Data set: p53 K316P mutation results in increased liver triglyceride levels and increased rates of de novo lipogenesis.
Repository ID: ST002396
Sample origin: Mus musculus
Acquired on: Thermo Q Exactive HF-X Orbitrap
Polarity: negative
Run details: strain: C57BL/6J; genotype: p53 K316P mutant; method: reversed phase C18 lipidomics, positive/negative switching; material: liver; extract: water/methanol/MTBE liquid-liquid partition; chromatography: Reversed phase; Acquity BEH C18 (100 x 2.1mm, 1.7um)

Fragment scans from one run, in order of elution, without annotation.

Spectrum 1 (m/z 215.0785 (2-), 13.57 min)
Peak m/z	56.535	60.200	60.652	62.666	68.389	83.035	89.381	89.695	95.265	116.995	128.995	153.127	166.992	182.858	194.988	195.005	218.943
rel_int	15	14	17	14	18	16	18	16	15	25	38	15	71	53	100	26	48

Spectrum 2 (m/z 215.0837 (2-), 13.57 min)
Peak m/z	51.872	60.398	60.654	67.945	128.995	131.963	166.992	182.858	194.987	218.829
rel_int	14	13	19	16	27	16	43	30	100	30

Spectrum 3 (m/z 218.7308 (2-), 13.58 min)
Peak m/z	58.638	60.497	109.315	139.609	170.987	178.992	190.992	192.384	198.982	199.000	208.951
rel_int	21	18	19	21	45	56	40	24	100	63	18

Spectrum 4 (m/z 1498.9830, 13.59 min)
Peak m/z	152.995	214.951	254.944	279.233	280.236	281.248	305.250	307.265	308.268	310.972	415.226	416.231	591.216	853.442	854.449	881.476	882.470	1498.982
rel_int	26	2	6	100	21	5	4	18	4	3	12	3	3	6	6	8	5	41

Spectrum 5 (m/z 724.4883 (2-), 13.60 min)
Peak m/z	152.995	279.233	280.236	281.249	282.251	302.187	415.226
rel_int	14	100	10	36	3	2	7

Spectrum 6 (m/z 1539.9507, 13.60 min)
Peak m/z	132.305	132.583	152.995	156.423	164.755	254.944	279.233	281.249	310.971	406.741	415.226	422.391	591.211	840.639	853.439	855.281	855.445	1471.964
rel_int	2	2	23	2	2	6	100	25	2	2	11	2	3	2	7	2	10	17

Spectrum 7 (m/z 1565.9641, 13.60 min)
Peak m/z	152.995	218.823	218.842	279.233	280.930	307.265	415.228	473.794
rel_int	16	10	16	100	8	19	10	7

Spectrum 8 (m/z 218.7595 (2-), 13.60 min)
Peak m/z	60.654	66.419	83.471	89.997	107.553	119.103	124.441	132.990	168.792	170.647	170.986	171.004	174.744	178.992	190.991	198.981	198.999	199.017
rel_int	26	16	16	16	16	16	18	33	18	19	45	21	18	63	32	100	67	19

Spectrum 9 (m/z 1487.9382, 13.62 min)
Peak m/z	112.056	152.995	154.826	186.099	279.233	281.250	281.281	302.241	415.228	871.421	1062.349	1487.921
rel_int	3	25	3	3	100	21	4	5	12	3	3	6

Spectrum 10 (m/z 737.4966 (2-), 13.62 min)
Peak m/z	126.099	152.994	255.507	279.234	280.237	281.249	305.248	307.265	415.227	430.245	710.333	905.778
rel_int	3	14	3	100	11	15	12	28	6	3	5	3

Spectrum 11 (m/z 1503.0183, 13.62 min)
Peak m/z	152.995	279.233	280.236	281.249	305.249	306.252	307.265	308.269	312.883	415.225	416.230	433.235	600.486	612.116	706.160	721.479	1116.510	1433.508
rel_int	47	100	25	5	23	5	19	6	4	21	7	5	4	4	4	4	4	3

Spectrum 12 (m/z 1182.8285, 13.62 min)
Peak m/z	106.132	302.240	304.730	341.090	670.734	711.360	730.613
rel_int	54	100	48	49	63	84	62

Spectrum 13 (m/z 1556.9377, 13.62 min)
Peak m/z	152.995	165.765	194.920	212.405	254.944	279.234	280.236	281.249	302.242	334.237	347.380	507.444	711.415	1068.318	1239.685
rel_int	33	8	9	9	9	100	20	19	26	9	11	10	17	10	10

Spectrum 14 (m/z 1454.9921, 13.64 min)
Peak m/z	145.144	152.995	153.999	251.170	279.234	280.237	281.241	282.251	283.257	416.230	525.131	710.331
rel_int	10	72	12	11	100	84	50	20	13	16	12	14

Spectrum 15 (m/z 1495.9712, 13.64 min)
Peak m/z	152.995	204.925	279.234	281.249	286.205	302.239	415.226	446.901	710.663	965.290	1495.967
rel_int	25	9	100	16	8	20	11	10	10	10	12

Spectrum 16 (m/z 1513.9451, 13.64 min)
Peak m/z	146.539	152.995	255.234	270.667	279.233	281.250	305.250	307.265	415.225	425.957	711.007	1513.945
rel_int	6	27	8	6	100	8	9	6	10	7	13	9

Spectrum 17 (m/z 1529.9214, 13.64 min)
Peak m/z	139.585	152.995	177.867	253.827	279.233	281.250	302.191	901.731
rel_int	8	22	9	9	100	24	29	10

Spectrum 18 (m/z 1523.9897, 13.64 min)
Peak m/z	152.995	241.879	279.233	281.249	305.248	307.265	322.790	415.225	441.244	475.907	698.028	710.994	822.138	840.674	879.443	1137.959	1159.365	1523.987
rel_int	29	10	100	9	16	23	11	11	10	10	9	18	10	10	14	9	11	11

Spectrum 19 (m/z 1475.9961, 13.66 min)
Peak m/z	152.995	217.042	279.233	280.237	281.249	305.248	307.264	415.226	433.237	695.462	723.494
rel_int	41	5	100	2	13	12	10	16	7	3	2

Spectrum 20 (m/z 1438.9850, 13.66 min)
Peak m/z	101.005	102.114	152.995	180.971	267.234	279.233	280.236	281.248	282.252	415.226	590.080	623.675	1026.933
rel_int	9	10	55	8	37	100	19	21	13	16	10	11	10

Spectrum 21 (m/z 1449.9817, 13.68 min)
Peak m/z	152.995	279.233	280.235	281.249	302.237	415.226	433.233	695.461	697.475	708.975
rel_int	37	100	3	22	5	17	7	6	5	2

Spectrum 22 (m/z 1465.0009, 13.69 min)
Peak m/z	152.995	279.233	280.237	295.262	320.321	415.223	543.414	556.313	1068.995
rel_int	43	100	21	13	6	15	7	6	7

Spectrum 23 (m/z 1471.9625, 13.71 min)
Peak m/z	152.995	214.952	254.945	279.233	280.236	281.249	415.227	591.213	853.436	855.461	1471.952
rel_int	24	3	4	100	4	22	10	2	7	7	10

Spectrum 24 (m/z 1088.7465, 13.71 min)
Peak m/z	101.071	126.022	143.118	155.082	186.124	197.129	209.090	250.952	256.203	579.162	893.613	936.956	959.231	1088.753
rel_int	37	27	55	79	59	100	34	29	30	33	41	32	30	70

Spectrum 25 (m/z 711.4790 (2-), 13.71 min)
Peak m/z	102.891	145.191	152.995	157.462	183.656	253.217	255.233	260.926	279.233	280.236	281.248	415.224	472.001	490.605	1087.205	1394.756
rel_int	4	4	18	4	5	27	11	4	100	14	34	8	4	4	6	5

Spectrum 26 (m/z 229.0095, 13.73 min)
Peak m/z	229.009
rel_int	100

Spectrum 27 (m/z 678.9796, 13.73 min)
Peak m/z	82.880	166.992	242.864	314.986	395.680	542.256	678.980
rel_int	4	100	5	17	5	5	10

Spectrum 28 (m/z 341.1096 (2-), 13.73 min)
Peak m/z	59.013	61.005	71.013	89.023	101.024	113.024	119.034	143.034	149.045	161.044	179.056	216.989	252.989	280.983	290.991	300.991	320.997	341.108
rel_int	48	7	33	100	22	24	34	4	6	9	20	7	4	6	5	12	9	11

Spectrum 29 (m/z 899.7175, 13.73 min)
Peak m/z	110.752	110.915	114.691	279.233	328.420	527.122
rel_int	14	17	17	100	16	17

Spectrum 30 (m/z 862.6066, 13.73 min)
Peak m/z	61.002	213.014	418.336
rel_int	100	88	41

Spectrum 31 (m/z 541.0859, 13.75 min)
Peak m/z	118.943	195.023	213.014	213.037	257.001	334.998	497.095	529.808
rel_int	3	11	76	4	5	3	100	4

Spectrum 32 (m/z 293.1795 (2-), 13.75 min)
Peak m/z	61.008	92.995	96.959	136.089	192.115	193.159	221.153	229.028	236.105	242.986	249.186	252.990	272.997	293.179
rel_int	2	2	49	4	4	19	1	3	1	1	7	3	4	100

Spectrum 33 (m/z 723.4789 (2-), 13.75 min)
Peak m/z	152.995	215.586	279.233	280.236	281.249	283.263	415.224	978.313	1332.868
rel_int	14	12	100	8	3	4	5	2	2

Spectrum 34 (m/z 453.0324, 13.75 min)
Peak m/z	92.994	143.010	143.978	213.014	218.924	218.945	239.011	367.241	368.170	453.034
rel_int	6	23	5	43	7	11	8	5	7	100

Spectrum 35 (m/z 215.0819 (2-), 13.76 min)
Peak m/z	60.652	63.453	66.237	78.918	106.668	116.994	125.872	128.995	153.128	157.863	166.992	167.009	182.860	194.987	195.007	197.118	218.930
rel_int	13	10	9	13	9	11	54	30	26	14	55	13	14	100	16	18	33

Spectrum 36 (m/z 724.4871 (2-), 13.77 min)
Peak m/z	152.995	279.233	280.236	281.248	415.227
rel_int	13	100	17	30	7

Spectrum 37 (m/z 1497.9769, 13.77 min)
Peak m/z	125.843	152.995	254.945	279.233	281.250	305.250	307.265	372.882	415.224	1497.967
rel_int	5	26	7	100	17	7	11	7	8	11

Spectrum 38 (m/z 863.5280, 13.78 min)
Peak m/z	125.166	213.014	218.257	218.279	284.019	439.833	481.756	548.283	651.211
rel_int	28	100	99	30	30	31	35	34	36

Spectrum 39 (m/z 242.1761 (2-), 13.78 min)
Peak m/z	55.075	55.523	61.015	73.503	92.995	96.428	181.159	186.681	194.987	198.185	202.993	221.843	222.978	223.000	224.165	225.149	235.335	242.176
rel_int	2	2	3	2	2	2	32	2	3	3	3	3	2	3	8	58	2	100

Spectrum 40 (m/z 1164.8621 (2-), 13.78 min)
Peak m/z	171.771	279.233	280.237	281.248	282.252	340.994	357.385	364.125	415.228	526.917	609.479	647.991	680.742	706.017	904.466	985.438	1703.034
rel_int	9	100	19	86	16	8	10	10	11	9	10	10	10	11	10	9	11

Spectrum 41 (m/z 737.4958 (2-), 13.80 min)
Peak m/z	152.995	255.234	271.038	279.233	279.268	280.236	281.249	302.132	302.188	303.230	305.249	307.264	395.653	415.228	567.177
rel_int	23	4	3	100	6	14	26	3	6	5	13	21	3	9	3

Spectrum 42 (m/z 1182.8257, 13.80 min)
Peak m/z	99.991	138.131	197.129	315.228	487.299	541.284	552.597
rel_int	67	68	100	71	69	72	72

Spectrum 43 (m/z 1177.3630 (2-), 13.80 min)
Peak m/z	180.637	182.746	218.490	218.511	253.217	279.233	280.238	281.248	282.251	310.529	415.226
rel_int	6	6	7	12	9	76	13	100	12	5	11

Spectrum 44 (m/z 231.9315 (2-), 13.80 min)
Peak m/z	61.008	84.938	99.925	100.932	113.940	115.920	116.928	129.935	142.943	143.951	144.923	147.946	157.930	166.992	175.941	186.934	187.941	218.922
rel_int	14	22	100	32	16	76	52	26	31	40	24	11	13	10	92	40	47	11

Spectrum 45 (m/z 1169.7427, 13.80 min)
Peak m/z	128.052	146.150	152.995	279.233	281.249	302.185	415.225	630.511
rel_int	9	7	25	100	27	12	20	9

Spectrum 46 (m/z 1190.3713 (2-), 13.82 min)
Peak m/z	207.885	217.951	225.721	262.713	272.926	279.233	280.236	281.249	282.251	307.264	415.225	492.092	664.932	711.392	819.280	909.350
rel_int	5	18	5	5	6	100	14	89	10	11	9	5	6	6	5	6

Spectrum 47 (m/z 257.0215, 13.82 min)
Peak m/z	61.008	150.014	162.887	175.823	213.014	216.990	219.845	220.846	221.842	228.989	236.997	251.748
rel_int	18	8	11	9	74	34	42	28	100	14	24	9

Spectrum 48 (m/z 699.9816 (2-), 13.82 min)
Peak m/z	124.935	152.995	227.141	227.201	253.217	254.221	255.233	279.233	280.236	281.248	282.252	283.265	527.320	650.972	710.634	1109.913	1143.789	1358.581
rel_int	4	33	4	25	54	8	41	69	13	100	18	5	4	4	6	6	5	6

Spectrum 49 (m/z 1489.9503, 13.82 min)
Peak m/z	152.995	167.965	279.233	281.248	302.191	328.141	367.119	415.225	417.247	487.386
rel_int	37	10	100	47	19	9	8	19	9	9

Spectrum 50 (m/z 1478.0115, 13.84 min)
Peak m/z	152.995	217.026	279.233	280.237	281.249	307.264	309.279	415.226	417.242	433.236	697.481	723.499
rel_int	45	4	100	4	25	20	4	22	3	8	6	6

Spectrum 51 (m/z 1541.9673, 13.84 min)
Peak m/z	152.995	170.102	204.603	279.233	281.249	302.244	325.813	415.226	552.456	710.592	752.654	855.454	1308.999	1473.969
rel_int	33	7	8	100	49	18	9	15	9	12	8	15	12	20

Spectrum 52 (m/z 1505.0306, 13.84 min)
Peak m/z	114.089	115.547	121.525	152.995	160.355	216.653	216.677	279.233	280.237	307.263	308.266	377.615	415.227	433.238	447.232	599.365	1271.005	1313.324
rel_int	7	8	7	48	8	22	20	100	27	46	11	10	24	15	10	9	9	10

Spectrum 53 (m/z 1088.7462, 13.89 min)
Peak m/z	101.071	106.095	130.941	138.909	143.118	144.103	155.081	186.124	197.129	256.202	283.188	299.204	377.267	508.343	907.748
rel_int	41	29	34	34	75	35	80	60	100	39	45	35	37	44	40

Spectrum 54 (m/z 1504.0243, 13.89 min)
Peak m/z	109.893	152.995	158.291	279.233	281.246	305.248	307.265	309.276	415.225	429.968	433.236	437.124	441.235	480.957	494.410	723.497
rel_int	4	50	4	100	12	8	35	5	19	4	7	5	5	4	4	7

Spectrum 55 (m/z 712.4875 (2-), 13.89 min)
Peak m/z	105.413	107.286	152.995	192.390	224.386	253.218	255.233	256.236	279.233	279.268	280.237	281.249	282.252	303.951	391.226	415.225	417.239
rel_int	3	2	22	2	2	11	42	5	100	5	11	70	6	2	5	6	4

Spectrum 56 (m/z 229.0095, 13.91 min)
Peak m/z	229.009
rel_int	100

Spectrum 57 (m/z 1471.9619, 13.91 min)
Peak m/z	152.994	182.230	254.944	279.233	280.236	281.249	312.918	415.225	785.494	855.455	882.165	943.144	1471.955
rel_int	21	4	8	100	11	19	4	12	5	6	4	5	11

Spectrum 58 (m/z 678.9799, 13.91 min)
Peak m/z	61.010	61.013	166.992	198.115	249.108	302.243	314.986	678.978
rel_int	8	6	100	4	5	10	20	19

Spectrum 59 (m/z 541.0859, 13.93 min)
Peak m/z	61.006	195.023	213.014	239.111	257.004	406.362	497.095	534.754
rel_int	5	8	77	3	4	3	100	3

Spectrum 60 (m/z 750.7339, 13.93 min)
Peak m/z	54.020	61.010	302.240	474.329	709.906
rel_int	28	72	100	40	47

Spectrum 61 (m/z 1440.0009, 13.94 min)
Peak m/z	143.065	152.996	267.232	269.249	279.233	281.248	302.187	415.229	429.978	707.861	709.986	778.297
rel_int	37	68	42	44	100	89	70	42	35	41	52	43

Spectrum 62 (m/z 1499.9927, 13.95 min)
Peak m/z	152.995	270.873	279.233	279.268	281.248	302.236	305.245	307.182	307.264	309.278	347.050	411.081	415.224	538.520	668.162	1133.626	1233.292	1499.976
rel_int	33	4	100	8	30	6	4	4	14	8	5	4	9	4	5	6	5	13

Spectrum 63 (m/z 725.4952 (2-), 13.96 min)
Peak m/z	152.995	255.233	279.233	280.237	281.249	282.253	307.263	415.225	417.243	1365.814
rel_int	20	6	100	16	91	11	4	9	3	2

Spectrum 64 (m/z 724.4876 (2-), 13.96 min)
Peak m/z	107.148	120.161	127.751	152.995	197.341	216.639	255.232	279.233	280.235	281.248	282.252	374.596	415.229
rel_int	4	2	3	17	3	14	4	100	18	28	4	3	4

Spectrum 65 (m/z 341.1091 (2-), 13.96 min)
Peak m/z	59.013	66.309	71.013	72.288	85.028	89.023	101.023	113.023	119.034	179.055	215.576	215.602	216.988	232.014	280.982	300.990	320.996	341.108
rel_int	65	5	41	6	5	100	36	26	35	21	27	11	7	5	10	18	11	12

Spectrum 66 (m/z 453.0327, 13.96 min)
Peak m/z	66.929	79.964	92.994	101.969	143.011	213.014	220.154	290.001	302.241	339.408	385.301	453.035
rel_int	6	5	7	7	24	44	6	6	6	7	6	100

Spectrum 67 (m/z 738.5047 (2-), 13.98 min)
Peak m/z	110.371	152.995	195.678	255.234	255.303	279.233	279.267	280.237	281.249	302.189	303.234	307.264	309.279	370.860	415.226	706.533	1268.409	1284.458
rel_int	3	19	4	5	4	100	7	10	42	10	8	30	14	4	10	5	4	4

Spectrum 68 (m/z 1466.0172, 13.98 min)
Peak m/z	152.995	235.114	238.145	279.233	281.248	295.264	302.187	354.243	415.225	426.874	829.992
rel_int	48	14	12	100	30	23	26	15	24	14	14

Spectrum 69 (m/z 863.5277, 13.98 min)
Peak m/z	61.007	156.823	175.103	176.848	213.014	218.800	278.802	365.428	375.040	518.716
rel_int	88	40	42	44	100	47	43	43	42	44

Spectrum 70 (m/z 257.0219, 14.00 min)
Peak m/z	54.012	57.900	61.007	92.995	156.126	188.996	189.015	190.992	213.015	216.989	217.010	219.845	220.844	221.843	228.989	236.997
rel_int	7	6	13	8	7	12	7	7	100	34	11	21	11	49	25	20

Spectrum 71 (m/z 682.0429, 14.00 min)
Peak m/z	61.008	61.011	213.014	389.384	397.719	453.032	505.793	627.937	682.048
rel_int	54	64	46	42	40	100	41	51	48

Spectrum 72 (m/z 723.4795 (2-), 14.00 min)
Peak m/z	116.179	133.085	144.084	152.995	254.005	279.233	280.236	283.264	302.187	414.751	415.224	440.256	702.960
rel_int	4	4	4	17	4	100	11	8	8	4	7	5	6

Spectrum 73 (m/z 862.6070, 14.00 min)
Peak m/z	61.005	61.008	213.013	276.226	415.906	472.224	639.467	703.061
rel_int	100	68	93	55	64	65	70	63

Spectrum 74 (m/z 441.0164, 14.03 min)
Peak m/z	57.995	96.959	147.993	207.879	441.016
rel_int	5	13	4	5	100
